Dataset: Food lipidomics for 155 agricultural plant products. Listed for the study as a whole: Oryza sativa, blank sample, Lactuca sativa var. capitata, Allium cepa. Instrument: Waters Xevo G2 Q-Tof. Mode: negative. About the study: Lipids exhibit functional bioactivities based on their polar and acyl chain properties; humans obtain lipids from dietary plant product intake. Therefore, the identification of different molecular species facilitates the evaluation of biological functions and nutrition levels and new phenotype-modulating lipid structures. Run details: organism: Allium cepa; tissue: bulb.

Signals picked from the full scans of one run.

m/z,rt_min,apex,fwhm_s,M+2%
324.705,13.84,4.0e2,1,-
232.761,13.84,4.2e2,5,-
203.936,13.84,2.6e2,4,-
106.041,13.84,2.0e2,3,-
160.841,13.85,4.0e2,2,-
299.006,13.85,1.7e2,2,-
278.739,13.85,3.0e2,1,-
144.882,13.85,2.6e2,1,-
206.973,13.86,2.7e2,3,-
228.974,13.86,4.3e2,2,-
210.950,13.86,5.5e2,5,-
184.916,13.86,2.0e2,2,-
276.740,13.87,6.1e2,3,-
219.844,13.88,5.8e2,3,-
166.908,13.88,2.4e2,2,-
318.720,13.89,3.3e2,1,-
197.805,13.89,2.2e2,3,-
142.882,13.89,2.6e2,3,-
182.949,13.89,2.6e2,2,-
320.718,13.90,3.2e2,2,-
137.010,13.90,2.8e2,2,-
206.973,13.90,3.1e2,1,-
174.956,13.91,3.5e2,2,-
189.860,13.91,2.5e2,1,-
207.839,13.91,1.8e2,3,-
160.838,13.91,4.2e2,2,-
232.760,13.92,3.5e2,3,-
144.883,13.92,2.2e2,4,-
295.041,13.92,2.2e2,2,-
234.765,13.92,3.4e2,3,-
199.805,13.92,1.8e2,3,-
162.840,13.93,2.8e2,2,-
162.837,13.94,2.7e2,2,-
189.857,13.94,2.1e2,2,-
322.714,13.95,2.6e2,2,-
136.860,13.96,3.3e2,8,-
320.713,13.97,2.4e2,4,-
107.024,13.97,1.9e2,3,-
276.744,13.97,2.8e2,1,-
324.708,13.98,3.8e2,2,-
252.989,13.98,1.9e2,2,-
123.056,13.98,2.2e2,6,-
276.739,13.99,2.8e2,2,-
205.937,13.99,2.0e2,1,-
134.034,13.99,2.5e2,4,-
184.916,13.99,2.2e2,2,-
166.906,14.01,2.9e2,1,-
160.846,14.01,2.6e2,2,-
199.798,14.01,2.0e2,1,-
219.848,14.02,3.8e2,3,-
278.734,14.02,3.8e2,6,-
178.975,14.02,2.8e2,2,-
280.742,14.02,1.7e2,2,-
137.009,14.03,3.4e2,1,-
144.881,14.03,4.7e2,3,-
210.954,14.03,5.1e2,3,-
180.920,14.04,5.6e2,2,-
274.743,14.04,1.9e2,1,-
174.956,14.05,1.7e2,2,-
228.982,14.05,2.6e2,3,-
102.948,14.05,1.7e2,3,-
168.907,14.05,2.1e2,3,-
669.443,14.06,1.7e2,2,-
197.803,14.06,4.6e2,1,-
253.000,14.06,2.5e2,4,-
166.901,14.06,1.7e2,4,-
178.978,14.07,3.4e2,2,-
257.820,14.07,1.7e2,2,-
276.742,14.07,3.8e2,1,-
278.740,14.07,3.2e2,5,-
162.841,14.07,2.4e2,2,-
182.838,14.07,1.8e2,2,-
234.761,14.08,2.0e2,3,-
144.879,14.08,3.4e2,2,-
178.982,14.08,3.3e2,3,-
195.809,14.09,5.0e2,1,-
106.041,14.09,3.6e2,1,-
219.844,14.09,4.5e2,6,-
136.863,14.09,4.2e2,3,-
341.047,14.09,3.7e2,4,-
322.716,14.09,3.2e2,3,-
203.942,14.10,2.6e2,4,-
197.812,14.10,2.1e2,2,-
274.745,14.10,1.8e2,2,-
278.735,14.10,4.1e2,1,-
142.883,14.10,2.7e2,2,-
182.921,14.11,6.3e2,10,-
206.969,14.11,3.4e2,3,-
160.843,14.11,3.7e2,4,-
230.766,14.11,3.1e2,2,-
137.008,14.11,2.8e2,5,-
299.000,14.11,2.3e2,3,-
178.974,14.14,3.6e2,2,-
197.807,14.14,3.2e2,3,-
234.763,14.15,2.3e2,2,-
160.841,14.16,2.8e2,2,-
144.883,14.16,4.1e2,2,-
106.041,14.16,3.2e2,2,-
303.943,14.16,1.9e2,1,-
210.949,14.17,6.3e2,4,-
